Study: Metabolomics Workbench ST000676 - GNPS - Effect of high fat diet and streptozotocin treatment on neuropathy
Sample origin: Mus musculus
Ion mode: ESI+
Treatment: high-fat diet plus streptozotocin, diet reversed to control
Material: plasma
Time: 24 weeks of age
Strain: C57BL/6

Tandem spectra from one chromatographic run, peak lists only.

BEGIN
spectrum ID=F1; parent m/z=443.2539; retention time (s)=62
(443.2580,100%)|(398.2033,4%)|(360.9597,2%)|(301.1301,1%)|(285.1620,1%)|(264.1336,3%)|(264.1205,2%)|(263.1257,1%)|
(163.1142,1%)|(147.1153,3%)|(135.0723,1%)|(120.0851,1%)|(119.0853,4%)|(59.0619,29%)
END

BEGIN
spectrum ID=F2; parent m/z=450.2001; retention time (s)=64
(450.2027,36%)|(433.1780,100%)|(433.1456,7%)|(415.3257,4%)|(411.9546,2%)|(409.1977,2%)|(397.3295,5%)|(389.9774,4%)|
(135.0774,5%)|(134.0693,2%)|(133.0638,3%)|(119.0842,36%)|(107.0829,2%)|(59.0632,2%)
END

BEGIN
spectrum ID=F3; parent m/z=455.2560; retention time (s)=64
(455.2536,100%)|(414.2676,2%)|(397.2015,1%)|(395.1774,1%)|(263.1270,1%)|(59.0619,32%)
END

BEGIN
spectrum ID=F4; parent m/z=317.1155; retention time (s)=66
(317.1154,100%)|(300.2602,44%)|(299.2556,4%)|(299.1722,2%)|(282.2509,73%)|(281.2514,12%)|(264.2403,13%)|(256.9657,15%)|
(254.2502,4%)|(246.2298,11%)|(194.1642,2%)|(134.1028,3%)|(71.0857,3%)|(57.0717,2%)
END

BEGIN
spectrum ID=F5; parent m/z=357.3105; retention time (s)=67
(357.3114,94%)|(341.0999,8%)|(340.2529,4%)|(340.1733,48%)|(338.9677,6%)|(284.1107,37%)|(283.1107,11%)|(228.0478,8%)|
(227.0500,20%)|(198.1290,4%)|(119.0870,5%)|(100.1138,7%)|(88.1110,4%)|(59.0620,100%)
END

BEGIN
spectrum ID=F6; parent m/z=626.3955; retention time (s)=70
(626.3942,15%)|(568.3417,100%)|(550.3291,6%)|(184.0727,15%)|(104.1062,1%)
END

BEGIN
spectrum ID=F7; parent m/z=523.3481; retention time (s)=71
(523.3480,100%)|(521.7015,1%)|(506.2175,1%)|(505.3388,4%)|(504.3006,1%)|(503.3360,1%)|(437.1985,1%)|(187.0800,3%)|
(186.0776,11%)|(185.0757,12%)|(184.0725,18%)|(124.9956,1%)|(104.1059,1%)|(86.0960,1%)
END

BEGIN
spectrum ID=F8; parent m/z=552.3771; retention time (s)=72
(552.3771,14%)|(494.3257,100%)|(476.3163,6%)|(184.0738,13%)|(104.1068,2%)
END

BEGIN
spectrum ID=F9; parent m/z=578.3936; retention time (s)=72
(578.3951,17%)|(566.3232,2%)|(520.3397,100%)|(502.3285,5%)|(184.0724,26%)
END

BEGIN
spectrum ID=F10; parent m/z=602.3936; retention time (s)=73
(602.3932,16%)|(544.3414,100%)|(526.3288,6%)|(184.0731,17%)|(104.1071,1%)
END

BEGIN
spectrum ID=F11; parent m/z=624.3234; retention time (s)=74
(624.3194,88%)|(594.2971,3%)|(566.3268,6%)|(564.3250,4%)|(564.3014,5%)|(564.2401,11%)|(542.3212,100%)|(540.6163,2%)|
(503.1884,28%)|(483.2487,32%)|(461.2077,19%)|(367.2026,2%)|(146.9799,2%)|(104.1095,2%)
END

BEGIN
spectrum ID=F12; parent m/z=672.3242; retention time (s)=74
(672.3262,89%)|(655.3188,77%)|(614.1809,2%)|(613.3260,2%)|(612.3032,14%)|(599.2519,17%)|(590.3264,100%)|(570.3489,2%)|
(544.3605,2%)|(543.1849,9%)|(531.2537,32%)|(509.2063,21%)|(407.2545,3%)|(104.1070,4%)
END

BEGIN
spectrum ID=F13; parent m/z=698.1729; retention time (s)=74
(698.1777,65%)|(681.3004,2%)|(656.1747,14%)|(638.2682,3%)|(638.1633,100%)|(594.1734,20%)|(591.3253,1%)|(579.1450,2%)|
(567.1647,1%)|(547.2127,3%)|(521.1457,12%)|(420.1865,3%)|(419.1807,2%)|(301.1330,3%)
END

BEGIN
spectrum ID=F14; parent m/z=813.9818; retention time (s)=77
(813.9794,50%)|(582.2761,5%)|(568.3497,4%)|(566.3223,51%)|(558.2931,4%)|(544.3381,8%)|(543.3272,3%)|(542.3237,100%)|
(520.3468,11%)|(520.3228,3%)|(507.2732,4%)|(507.2496,11%)|(483.2501,18%)|(104.1088,4%)
END

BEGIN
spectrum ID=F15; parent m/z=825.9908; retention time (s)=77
(825.9827,70%)|(590.3231,47%)|(568.3361,9%)|(566.3229,56%)|(544.3474,4%)|(543.3186,4%)|(542.3257,100%)|(531.2517,14%)|
(520.3387,7%)|(507.2554,10%)|(507.2344,5%)|(483.2780,4%)|(483.2484,22%)|(104.1072,6%)
END

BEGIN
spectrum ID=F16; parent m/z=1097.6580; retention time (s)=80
(1097.6495,75%)|(1086.6780,1%)|(1085.6602,22%)|(1062.6558,2%)|(1061.6924,2%)|(1061.6544,6%)|(1039.6771,100%)|(623.4335,2%)|
(590.3182,6%)|(568.3417,3%)|(566.3253,11%)|(544.3370,5%)|(542.3203,12%)|(520.3405,6%)
END

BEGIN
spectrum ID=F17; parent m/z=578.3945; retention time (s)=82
(578.3948,14%)|(520.3403,100%)|(502.3294,8%)|(184.0730,12%)|(104.1071,3%)
END

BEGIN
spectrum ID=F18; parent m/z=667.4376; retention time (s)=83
(667.4358,100%)|(607.2942,3%)|(605.2053,1%)|(585.3055,1%)|(568.3407,1%)|(566.3065,1%)|(551.2765,1%)|(542.3246,1%)|
(521.3439,1%)|(504.1733,1%)|(368.2009,1%)|(185.0758,3%)|(184.0724,15%)|(104.1070,1%)
END

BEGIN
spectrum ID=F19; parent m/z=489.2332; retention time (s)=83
(489.2293,100%)|(472.2828,16%)|(472.2610,6%)|(433.1191,6%)|(416.2141,23%)|(415.2386,6%)|(415.2170,2%)|(282.1370,8%)|
(135.0819,3%)|(120.0892,4%)|(119.0965,2%)|(119.0854,8%)|(105.0725,2%)|(59.0636,22%)
END

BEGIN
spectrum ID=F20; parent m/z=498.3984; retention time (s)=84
(498.4008,66%)|(496.7550,2%)|(481.3734,19%)|(480.3349,12%)|(327.2023,28%)|(186.0773,37%)|(185.0763,48%)|(184.0736,100%)|
(177.1111,5%)|(133.0865,7%)|(127.0033,2%)|(125.0001,5%)|(89.0595,4%)|(86.0963,3%)
END

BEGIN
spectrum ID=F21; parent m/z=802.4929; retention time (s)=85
(802.4890,47%)|(567.3225,3%)|(566.3244,6%)|(544.3417,5%)|(543.3284,40%)|(542.3223,100%)|(521.3436,2%)|(520.3390,5%)|
(519.3371,2%)|(518.3240,5%)|(484.2580,3%)|(484.2313,2%)|(483.2498,20%)|(104.1051,2%)
END

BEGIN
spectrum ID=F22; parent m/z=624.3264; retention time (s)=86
(624.3208,100%)|(568.3540,2%)|(566.3241,4%)|(564.3014,12%)|(564.2397,5%)|(542.3230,87%)|(521.2146,2%)|(507.2527,2%)|
(503.1884,4%)|(503.1627,2%)|(483.2515,32%)|(461.2028,21%)|(184.0721,3%)|(104.1059,3%)
END

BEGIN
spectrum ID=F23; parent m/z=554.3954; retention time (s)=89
(554.3947,16%)|(496.3415,100%)|(478.3289,6%)|(184.0729,25%)|(104.1076,1%)
END

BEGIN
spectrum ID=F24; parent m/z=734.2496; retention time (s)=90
(734.2509,14%)|(674.2339,20%)|(616.1790,100%)|(549.3443,3%)|(548.3354,2%)
END

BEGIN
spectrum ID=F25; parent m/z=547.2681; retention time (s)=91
(545.6188,3%)|(529.3508,34%)|(364.2919,2%)|(185.0760,28%)|(184.0729,100%)|(124.9991,4%)|(105.1103,2%)|(104.1068,11%)|
(86.0970,3%)
END

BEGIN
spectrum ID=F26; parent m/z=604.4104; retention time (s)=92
(604.4088,18%)|(546.3572,100%)|(528.3461,5%)|(184.0731,13%)|(104.1066,2%)
END

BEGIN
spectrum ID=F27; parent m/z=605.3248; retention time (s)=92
(605.3206,21%)|(547.3600,100%)|(546.3531,12%)|(529.3497,5%)|(528.3453,1%)|(185.0758,2%)|(184.0727,12%)|(104.1068,1%)
END

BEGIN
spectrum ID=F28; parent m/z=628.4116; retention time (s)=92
(628.4100,18%)|(570.3560,100%)|(552.3491,3%)|(497.3551,1%)|(497.3376,2%)|(496.3362,3%)|(184.0724,12%)|(104.1075,1%)
END

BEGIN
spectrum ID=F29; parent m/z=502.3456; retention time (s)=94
(485.3517,24%)|(485.2762,5%)|(484.2841,10%)|(443.2726,100%)|(399.2478,8%)|(361.2761,18%)|(359.2107,12%)|(319.2864,3%)|
(313.2723,8%)|(291.2367,6%)|(165.0914,4%)|(161.0200,3%)|(133.0860,4%)|(104.1083,8%)
END

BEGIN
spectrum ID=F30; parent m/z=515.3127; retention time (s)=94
(515.3147,100%)|(513.6587,1%)|(485.7788,5%)|(478.3297,11%)|(478.2614,2%)|(475.2203,2%)|(431.1884,3%)|(419.1750,1%)|
(316.9543,1%)|(313.2777,3%)|(240.0997,2%)|(184.0747,1%)|(162.9465,2%)|(104.1073,9%)
END

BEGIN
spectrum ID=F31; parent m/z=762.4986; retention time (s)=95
(762.4966,100%)|(744.4588,9%)|(702.3343,3%)|(702.3006,2%)|(599.2186,2%)|(534.2894,3%)|(522.3561,4%)|(519.3455,2%)|
(518.3216,16%)|(515.3287,3%)|(496.3362,4%)|(459.2521,2%)|(184.0734,3%)|(104.1071,3%)
END

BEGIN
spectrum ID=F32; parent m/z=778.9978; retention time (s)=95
(778.9959,38%)|(617.1847,2%)|(544.3442,43%)|(534.2995,2%)|(519.3315,8%)|(518.3206,100%)|(516.6785,3%)|(496.3626,3%)|
(496.3372,1%)|(485.2727,7%)|(485.2553,3%)|(459.2421,19%)|(339.2939,2%)|(104.1084,2%)
END

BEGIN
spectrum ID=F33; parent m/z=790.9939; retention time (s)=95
(790.9940,51%)|(591.3565,11%)|(569.3536,3%)|(568.3812,4%)|(568.3352,47%)|(544.3264,3%)|(542.3246,2%)|(519.3285,4%)|
(518.3235,100%)|(510.2672,2%)|(509.2801,2%)|(509.2592,11%)|(459.2492,18%)|(104.1076,3%)
END

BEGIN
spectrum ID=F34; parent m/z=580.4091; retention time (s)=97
(522.3568,100%)|(504.3427,4%)|(302.1497,1%)|(301.1450,1%)|(184.0730,31%)
END

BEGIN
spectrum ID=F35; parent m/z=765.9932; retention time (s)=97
(765.9938,24%)|(519.3294,4%)|(518.3250,100%)|(459.2477,22%)|(104.1069,2%)
END

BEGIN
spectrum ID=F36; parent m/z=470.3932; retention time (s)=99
(470.3957,100%)|(461.8331,1%)|(453.3673,17%)|(370.7382,9%)|(362.2179,3%)|(285.1802,22%)|(284.1794,20%)|(283.1769,10%)|
(178.1167,1%)|(177.1108,5%)|(135.0908,2%)|(134.0889,3%)|(133.0859,8%)|(89.0610,6%)
END

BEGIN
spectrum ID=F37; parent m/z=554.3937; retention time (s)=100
(554.3950,14%)|(496.3407,100%)|(478.3306,8%)|(184.0732,13%)|(104.1073,3%)
END

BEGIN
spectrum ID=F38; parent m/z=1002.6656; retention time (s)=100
(1002.6551,100%)|(992.6798,6%)|(991.6753,81%)|(754.9841,1%)|(599.4481,1%)|(522.3671,1%)|(518.3216,11%)|(497.3451,1%)|
(496.3404,18%)|(459.2506,1%)|(104.1066,1%)
END

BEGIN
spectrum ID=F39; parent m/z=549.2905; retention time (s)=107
(549.2902,100%)|(547.6639,3%)|(532.1958,4%)|(531.3699,10%)|(519.2569,3%)|(505.3450,2%)|(504.3731,3%)|(504.3327,3%)|
(490.2741,2%)|(185.0767,18%)|(184.0732,85%)|(125.0013,2%)|(104.1063,2%)|(59.0630,10%)
END

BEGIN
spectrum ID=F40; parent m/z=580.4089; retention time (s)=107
(580.4110,13%)|(522.3572,100%)|(504.3470,9%)|(184.0732,12%)|(104.1072,3%)
END

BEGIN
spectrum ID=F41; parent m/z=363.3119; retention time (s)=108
(363.3138,70%)|(346.0191,31%)|(345.2649,7%)|(328.2469,14%)|(310.2619,5%)|(299.1852,14%)|(281.1766,96%)|(273.1716,4%)|
(251.0462,4%)|(195.1242,100%)|(177.1140,8%)|(149.0240,10%)|(133.0865,31%)|(89.0614,32%)
END

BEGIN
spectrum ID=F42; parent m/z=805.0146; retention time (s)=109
(805.0109,33%)|(545.3338,2%)|(544.3376,100%)|(485.2622,20%)|(104.1069,1%)
END

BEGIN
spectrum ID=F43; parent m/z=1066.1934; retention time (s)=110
(1066.1925,77%)|(545.3431,38%)|(544.3383,100%)|(486.2679,5%)|(485.2629,24%)
END

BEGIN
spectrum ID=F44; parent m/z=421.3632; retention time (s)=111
(421.3640,100%)|(380.2159,4%)|(361.1793,6%)|(361.1462,5%)|(338.2206,3%)|(321.2099,4%)|(320.1942,12%)|(319.1999,8%)|
(281.1599,15%)|(256.9993,2%)|(169.0325,2%)|(169.0212,5%)|(143.1179,5%)|(59.0633,27%)
END

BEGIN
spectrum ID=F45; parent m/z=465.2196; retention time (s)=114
(465.2187,43%)|(331.1475,55%)|(313.1363,10%)|(301.1396,5%)|(299.1225,5%)|(281.1086,10%)|(237.1636,28%)|(235.1483,100%)|
(225.0683,4%)|(223.1488,10%)|(220.1233,28%)|(197.0714,8%)|(131.0833,3%)|(119.0854,7%)
END

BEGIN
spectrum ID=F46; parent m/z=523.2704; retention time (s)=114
(523.2650,9%)|(521.6954,6%)|(505.3500,60%)|(446.2783,3%)|(340.2948,6%)|(258.1083,2%)|(185.0763,28%)|(184.0733,100%)|
(124.9996,5%)|(105.1107,6%)|(104.1072,22%)|(86.0970,4%)|(59.0625,4%)
END

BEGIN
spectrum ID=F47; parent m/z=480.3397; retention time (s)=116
(462.3001,35%)|(419.2591,8%)|(339.2900,100%)|(308.2921,6%)|(265.2499,3%)|(240.0957,2%)|(184.0732,3%)|(181.0235,2%)|
(166.0638,1%)|(124.9991,2%)|(104.1071,3%)|(62.0611,2%)
END

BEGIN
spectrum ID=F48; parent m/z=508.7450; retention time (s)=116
(491.3198,44%)|(491.2760,29%)|(491.2331,10%)|(490.3779,39%)|(435.2280,28%)|(435.1708,100%)|(367.3163,25%)|(367.2907,67%)|
(230.0045,27%)|(229.0058,33%)|(184.0787,12%)|(184.0692,6%)
END

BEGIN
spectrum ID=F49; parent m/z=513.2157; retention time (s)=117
(513.2172,41%)|(495.3541,2%)|(457.1525,100%)|(393.1839,1%)|(250.9831,1%)|(186.0772,2%)|(185.0761,1%)|(184.0724,3%)|
(104.1047,1%)
END

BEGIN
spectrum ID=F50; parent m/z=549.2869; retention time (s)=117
(549.2919,100%)|(532.2778,31%)|(531.3659,20%)|(490.2451,16%)|(489.2374,4%)|(437.1932,3%)|(435.1706,5%)|(185.0747,10%)|
(184.0731,41%)|(120.0886,2%)|(119.0843,6%)|(105.1092,3%)|(104.1067,9%)|(59.0620,29%)
END

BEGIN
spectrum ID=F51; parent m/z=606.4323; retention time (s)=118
(548.3725,100%)|(530.3644,4%)|(184.0729,10%)|(104.1050,1%)
END

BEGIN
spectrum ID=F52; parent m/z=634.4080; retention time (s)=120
(634.4130,100%)|(617.4287,6%)|(617.1824,69%)|(616.1776,10%)|(614.3267,3%)|(576.4022,4%)|(572.1821,25%)|(561.1555,2%)|
(557.1784,2%)|(557.1511,2%)|(556.1497,3%)|(499.1541,11%)|(498.1473,2%)|(184.0739,15%)
END

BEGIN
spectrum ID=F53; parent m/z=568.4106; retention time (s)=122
(568.4113,15%)|(510.3571,100%)|(492.3457,7%)|(184.0726,11%)|(104.1062,2%)
END

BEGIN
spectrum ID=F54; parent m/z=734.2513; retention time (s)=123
(734.2516,11%)|(674.2285,26%)|(630.3076,2%)|(616.1773,100%)
END

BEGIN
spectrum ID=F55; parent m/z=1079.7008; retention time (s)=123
(1079.7101,100%)|(591.3326,17%)|(590.3290,15%)|(589.3341,9%)|(570.3438,4%)|(549.3738,12%)|(549.3077,23%)|(548.3757,14%)|
(548.3067,29%)|(532.3478,4%)|(532.3171,3%)|(532.2758,41%)|(531.2746,38%)|(397.2051,3%)
END

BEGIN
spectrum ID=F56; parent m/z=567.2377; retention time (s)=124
(567.2431,100%)|(565.4170,1%)|(526.2615,4%)|(526.2313,5%)|(509.3965,1%)|(508.2567,1%)|(507.3185,1%)|(447.2714,5%)|
(403.2931,3%)|(377.0885,1%)|(357.2650,1%)|(289.1687,1%)|(146.9820,1%)|(59.0631,13%)
END

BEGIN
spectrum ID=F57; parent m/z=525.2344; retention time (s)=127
(507.3638,9%)|(443.3286,2%)|(328.2905,3%)|(199.0912,5%)|(198.0883,19%)|(185.0765,26%)|(184.0735,100%)|(139.0143,2%)|
(124.9990,4%)|(104.1080,2%)|(86.0966,3%)
END

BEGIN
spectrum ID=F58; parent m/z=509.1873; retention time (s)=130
(509.1862,100%)|(492.2295,11%)|(453.1190,15%)|(436.1627,5%)|(435.1591,3%)|(397.0624,4%)|(380.0991,7%)|(379.0953,4%)|
(335.1788,3%)|(324.0337,2%)|(321.0275,3%)|(279.1136,2%)|(223.0503,7%)|(104.1089,3%)
END

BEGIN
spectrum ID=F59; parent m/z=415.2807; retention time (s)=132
(415.2839,100%)|(398.2042,3%)|(374.2009,1%)|(355.2455,1%)|(355.2177,15%)|(354.2459,1%)|(313.2145,2%)|(295.1929,47%)|
(281.1404,1%)|(147.0656,1%)|(135.0803,3%)|(133.0641,1%)|(119.0852,34%)|(107.0863,1%)
END

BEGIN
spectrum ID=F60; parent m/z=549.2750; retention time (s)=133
(532.2781,100%)|(531.2740,7%)|(489.2173,8%)|(412.1846,12%)|(411.1804,5%)|(398.2054,21%)|(397.2008,9%)|(308.1217,5%)|
(307.1176,5%)|(264.1320,12%)|(263.1282,15%)|(133.0647,12%)|(120.0886,21%)|(119.0854,47%)
END

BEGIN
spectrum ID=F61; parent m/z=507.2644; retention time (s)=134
(490.2223,100%)|(489.2161,2%)|(434.1576,40%)|(433.1530,10%)|(378.0949,60%)|(377.0915,34%)|(322.0346,14%)|(321.0302,17%)|
(241.0604,1%)|(175.0148,2%)|(148.0238,2%)|(147.0203,5%)
END

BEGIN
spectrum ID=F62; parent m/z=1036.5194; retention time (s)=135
(1036.5167,55%)|(548.3016,41%)|(547.3607,2%)|(547.2674,2%)|(533.2736,1%)|(531.2737,100%)|(529.5707,2%)|(489.2113,1%)|
(411.1799,4%)|(397.2167,2%)|(397.1977,2%)|(307.1195,3%)|(263.1292,2%)|(119.0846,4%)
END

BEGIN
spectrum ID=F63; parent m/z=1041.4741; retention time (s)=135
(1041.4691,59%)|(981.5248,2%)|(785.4068,2%)|(554.2500,1%)|(553.2578,100%)|(551.3370,1%)|(546.3526,2%)|(511.3545,6%)|
(510.3487,12%)
END

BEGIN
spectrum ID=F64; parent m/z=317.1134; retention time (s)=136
(317.1148,100%)|(300.1844,1%)|(299.1907,10%)|(299.1521,5%)|(275.1461,1%)|(256.9595,2%)|(135.0550,2%)|(59.0592,1%)
END

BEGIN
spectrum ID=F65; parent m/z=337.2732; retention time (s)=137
(337.2725,73%)|(314.2209,3%)|(314.2057,3%)|(296.1964,100%)|(295.1965,19%)|(279.2206,2%)|(279.0918,9%)|(254.0659,2%)|
(201.0484,2%)|(149.1378,2%)|(133.1004,2%)|(109.1049,3%)|(95.0848,2%)|(59.0622,72%)
END

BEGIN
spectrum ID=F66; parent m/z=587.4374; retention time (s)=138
(570.4568,51%)|(546.3640,100%)|(529.2353,20%)|(429.2489,71%)|(428.7486,41%)|(374.2401,60%)|(373.2302,61%)|(372.2245,39%)|
(179.1355,15%)|(177.1115,23%)|(135.0862,20%)|(134.0850,30%)|(133.0845,35%)|(59.0617,58%)
END

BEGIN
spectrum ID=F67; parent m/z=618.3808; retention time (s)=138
(618.3760,100%)|(577.4144,1%)|(577.3953,1%)|(576.4611,1%)|(559.1711,10%)|(558.4414,4%)|(558.3834,1%)|(558.1740,2%)|
(557.1490,1%)|(531.2794,2%)|(500.1526,2%)|(498.1472,1%)|(455.3355,1%)|(88.1122,16%)
END

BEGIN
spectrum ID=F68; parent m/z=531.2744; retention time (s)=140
(531.2769,100%)|(472.3114,10%)|(471.3037,2%)|(428.2910,1%)|(411.1799,6%)|(397.2017,8%)|(342.2992,1%)|(307.1162,4%)|
(279.1244,2%)|(263.1283,5%)|(235.1460,2%)|(133.0647,8%)|(119.0853,36%)|(104.1071,1%)
END

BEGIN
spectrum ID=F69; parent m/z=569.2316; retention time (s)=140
(569.2289,100%)|(551.3789,1%)|(525.3906,1%)|(525.3684,1%)|(524.3846,4%)|(524.3643,3%)|(511.3542,4%)|(510.3521,1%)|
(487.2236,1%)|(466.2400,14%)|(465.2385,5%)|(420.7619,1%)|(219.1791,1%)|(184.0690,3%)
END

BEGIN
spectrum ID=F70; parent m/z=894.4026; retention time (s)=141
(894.4035,100%)|(834.4670,1%)|(656.1696,8%)|(638.1592,67%)|(616.1765,17%)|(594.1663,8%)|(562.3275,1%)|(547.3605,1%)|
(546.3600,3%)|(521.1384,2%)
END

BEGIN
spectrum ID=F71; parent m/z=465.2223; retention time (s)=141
(430.2327,4%)|(383.2256,8%)|(331.1483,85%)|(301.1403,12%)|(281.1104,19%)|(251.1458,3%)|(237.1648,18%)|(235.1477,100%)|
(225.0648,11%)|(223.1508,22%)|(220.1261,44%)|(197.0689,5%)|(131.0877,5%)|(119.0889,4%)
END

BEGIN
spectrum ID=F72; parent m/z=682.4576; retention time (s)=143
(682.4567,13%)|(623.3500,1%)|(622.3385,100%)|(622.1931,2%)|(620.2812,4%)|(605.1907,4%)|(562.3248,7%)|(554.3348,29%)|
(546.3608,2%)|(543.3453,5%)|(524.3663,2%)|(506.2999,4%)|(503.2427,3%)|(104.1053,4%)
END

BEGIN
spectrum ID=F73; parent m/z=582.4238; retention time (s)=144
(582.4260,14%)|(524.3715,100%)|(506.3616,9%)|(184.0731,11%)|(104.1073,3%)
END

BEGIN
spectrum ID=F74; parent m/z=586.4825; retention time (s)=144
(586.4830,100%)|(569.4662,2%)|(569.4421,2%)|(555.3398,1%)|(528.3842,4%)|(527.3984,1%)|(373.2351,14%)|(372.2322,10%)|
(371.2262,5%)|(329.2049,1%)|(178.1174,1%)|(177.1133,2%)|(133.0864,4%)|(89.0592,2%)
END

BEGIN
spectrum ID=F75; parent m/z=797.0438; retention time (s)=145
(797.0432,20%)|(547.3629,3%)|(546.3564,100%)|(524.3713,69%)|(506.3669,4%)|(487.2820,10%)|(184.0720,3%)|(104.1070,3%)
END

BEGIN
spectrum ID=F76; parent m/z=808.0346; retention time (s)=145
(808.0381,29%)|(547.3611,2%)|(546.3556,100%)|(487.2789,18%)|(104.1064,2%)
END

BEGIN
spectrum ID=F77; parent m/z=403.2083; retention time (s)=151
(403.2134,100%)|(386.3387,1%)|(362.2429,4%)|(362.2239,1%)|(362.2001,1%)|(345.2046,1%)|(343.2057,10%)|(339.2119,1%)|
(321.2105,50%)|(320.2070,1%)|(301.1439,1%)|(299.2711,1%)|(121.1072,1%)|(59.0628,1%)
END

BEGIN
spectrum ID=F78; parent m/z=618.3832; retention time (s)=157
(618.3787,100%)|(603.1852,1%)|(559.1700,6%)|(531.2927,2%)|(531.2686,4%)|(501.2996,1%)|(397.2012,1%)|(263.1230,1%)|
(119.0838,1%)|(88.1125,21%)|(88.0746,1%)
END

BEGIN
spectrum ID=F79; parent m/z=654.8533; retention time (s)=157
(638.3111,50%)|(637.3065,100%)|(582.2479,16%)|(581.2442,52%)|(526.1859,3%)|(525.1823,15%)|(469.1177,3%)|(393.0860,5%)|
(337.0249,5%)
END

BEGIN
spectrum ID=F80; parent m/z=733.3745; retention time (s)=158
(733.3730,100%)|(674.4073,7%)|(673.3316,6%)|(673.2313,11%)|(638.3135,8%)|(616.1753,10%)|(615.1959,14%)|(614.3569,15%)|
(614.1711,4%)|(565.2098,5%)|(550.4020,6%)|(437.1973,7%)|(184.0685,5%)|(97.0756,48%)
END

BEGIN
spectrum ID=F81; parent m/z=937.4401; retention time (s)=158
(937.4439,100%)|(659.2900,100%)|(654.3293,2%)|(638.3107,3%)|(637.3057,5%)|(584.3896,2%)|(583.3877,3%)|(301.1416,40%)|
(219.1746,1%)
END

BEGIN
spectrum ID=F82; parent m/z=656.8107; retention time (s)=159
(656.8124,30%)|(654.3336,17%)|(648.2999,3%)|(640.3164,13%)|(639.3148,100%)|(638.3156,4%)|(637.3076,93%)|(584.2545,3%)|
(583.2515,35%)|(582.2499,9%)|(581.2459,28%)|(527.1871,7%)|(526.1833,4%)|(525.1827,6%)
END

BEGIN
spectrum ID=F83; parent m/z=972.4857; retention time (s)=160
(972.4854,32%)|(655.3365,3%)|(654.3356,43%)|(638.3127,9%)|(637.3079,100%)|(582.2462,1%)|(581.2441,13%)|(525.1817,2%)
END

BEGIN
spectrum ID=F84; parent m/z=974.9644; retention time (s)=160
(974.9644,85%)|(966.4493,5%)|(660.2956,6%)|(659.2897,70%)|(656.3406,2%)|(655.3395,3%)|(654.3347,25%)|(640.3154,3%)|
(639.3147,5%)|(638.3090,13%)|(637.3086,100%)|(582.2457,1%)|(581.2422,12%)|(525.1863,1%)
END

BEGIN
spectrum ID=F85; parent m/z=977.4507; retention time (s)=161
(977.4426,100%)|(661.2982,1%)|(660.2953,8%)|(659.7891,1%)|(659.2892,88%)|(639.3118,2%)|(638.3146,1%)
END

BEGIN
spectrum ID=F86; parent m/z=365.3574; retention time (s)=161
(348.3464,2%)|(348.3206,58%)|(324.1890,3%)|(320.3062,2%)|(320.2854,4%)|(152.0998,40%)|(151.0961,100%)|(134.0912,2%)|
(133.0840,10%)|(107.0802,2%)|(90.0640,7%)|(89.0596,22%)|(88.1138,2%)|(57.0717,2%)
END

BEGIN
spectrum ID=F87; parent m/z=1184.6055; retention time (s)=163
(1184.6073,50%)|(654.3312,6%)|(637.3071,13%)|(548.3021,11%)|(531.2765,100%)|(411.1816,3%)|(397.2024,5%)|(307.1182,2%)|
(263.1283,1%)|(119.0854,2%)
END

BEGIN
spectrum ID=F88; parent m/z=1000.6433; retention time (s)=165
(1000.6391,60%)|(659.2935,4%)|(654.3248,2%)|(644.3331,1%)|(637.3138,4%)|(364.3417,100%)|(363.3014,2%)|(363.1952,1%)|
(347.3159,39%)|(151.0960,26%)
END

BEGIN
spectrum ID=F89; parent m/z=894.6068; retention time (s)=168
(894.6019,62%)|(638.1621,6%)|(616.1782,100%)|(553.2597,18%)|(538.2849,24%)|(537.3108,4%)|(537.2847,16%)|(531.2766,16%)|
(478.2477,2%)|(477.2303,3%)|(433.1485,4%)|(364.3438,85%)|(347.3168,41%)|(151.0956,27%)
END

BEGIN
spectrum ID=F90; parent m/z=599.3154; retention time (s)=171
(599.3124,100%)|(539.2675,7%)|(539.2043,4%)|(531.2753,67%)|(397.2043,6%)|(320.3152,7%)|(304.2937,3%)|(303.2870,5%)|
(301.1461,4%)|(263.1265,4%)|(119.0847,12%)|(107.0688,6%)|(69.0456,13%)|(59.0633,5%)
END

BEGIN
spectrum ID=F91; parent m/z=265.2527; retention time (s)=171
(265.2529,69%)|(247.2466,30%)|(205.0848,3%)|(149.0209,100%)|(145.0089,14%)|(144.9316,5%)|(138.9662,5%)|(135.1198,9%)|
(121.0998,3%)|(121.0284,15%)|(103.0104,4%)|(95.0896,4%)|(93.0656,5%)|(55.0591,6%)
END
